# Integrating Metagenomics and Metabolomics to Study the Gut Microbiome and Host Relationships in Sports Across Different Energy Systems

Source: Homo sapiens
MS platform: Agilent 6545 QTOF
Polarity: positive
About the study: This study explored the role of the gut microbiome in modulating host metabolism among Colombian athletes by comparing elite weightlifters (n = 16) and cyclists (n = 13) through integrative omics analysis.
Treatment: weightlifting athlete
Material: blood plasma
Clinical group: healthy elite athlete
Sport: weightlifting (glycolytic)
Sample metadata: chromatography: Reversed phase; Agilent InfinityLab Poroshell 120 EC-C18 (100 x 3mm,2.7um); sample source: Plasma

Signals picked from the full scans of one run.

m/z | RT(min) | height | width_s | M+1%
227.079 | 2.48 | 1.7e3 | 6 | -
158.084 | 2.48 | 1.5e3 | 7 | -
128.060 | 2.48 | 1.4e3 | 5 | -
134.096 | 2.52 | 2.2e3 | 6 | -
149.060 | 2.52 | 1.2e3 | 9 | -
156.974 | 2.55 | 1.3e3 | 6 | -
70.942 | 2.60 | 2.2e3 | 21 | -
959.964 | 2.60 | 1.6e3 | 18 | 33
165.055 | 2.60 | 1.5e3 | 6 | -
128.950 | 2.65 | 1.2e3 | 5 | -
261.145 | 2.66 | 1.3e3 | 4 | -
132.045 | 2.70 | 1.9e3 | 5 | -
485.359 | 2.70 | 1.9e3 | 19 | 43
97.953 | 2.70 | 1.3e3 | 7 | -
160.073 | 2.75 | 1.6e3 | 9 | -
302.197 | 2.78 | 1.9e3 | 16 | -
275.048 | 2.78 | 1.4e3 | 3 | -
56.942 | 2.80 | 1.3e3 | 7 | -
55.935 | 2.81 | 3.1e3 | 22 | -
88.952 | 2.81 | 1.5e3 | 22 | -
102.091 | 2.83 | 2.5e3 | 16 | -
100.113 | 2.83 | 2.2e3 | 5 | -
227.176 | 2.83 | 1.6e3 | 3 | -
123.117 | 2.83 | 1.4e3 | 16 | -
134.060 | 2.90 | 1.5e3 | 5 | -
119.089 | 2.93 | 1.7e3 | 13 | -
73.938 | 2.94 | 1.3e3 | 15 | -
247.145 | 2.96 | 7.5e3 | 4 | 28
143.073 | 2.96 | 6.1e3 | 4 | -
170.060 | 2.96 | 5.0e3 | 4 | -
117.057 | 2.96 | 3.0e3 | 4 | -
142.065 | 2.96 | 2.6e3 | 5 | -
115.054 | 2.96 | 2.4e3 | 5 | -
160.074 | 2.96 | 2.1e3 | 13 | -
85.945 | 2.98 | 2.5e3 | 11 | -
117.070 | 2.98 | 1.6e3 | 12 | -
197.128 | 3.03 | 4.1e3 | 3 | -
120.081 | 3.04 | 1.9e3 | 7 | -
128.951 | 3.04 | 1.2e3 | 12 | -
72.961 | 3.04 | 1.2e3 | 505 | -
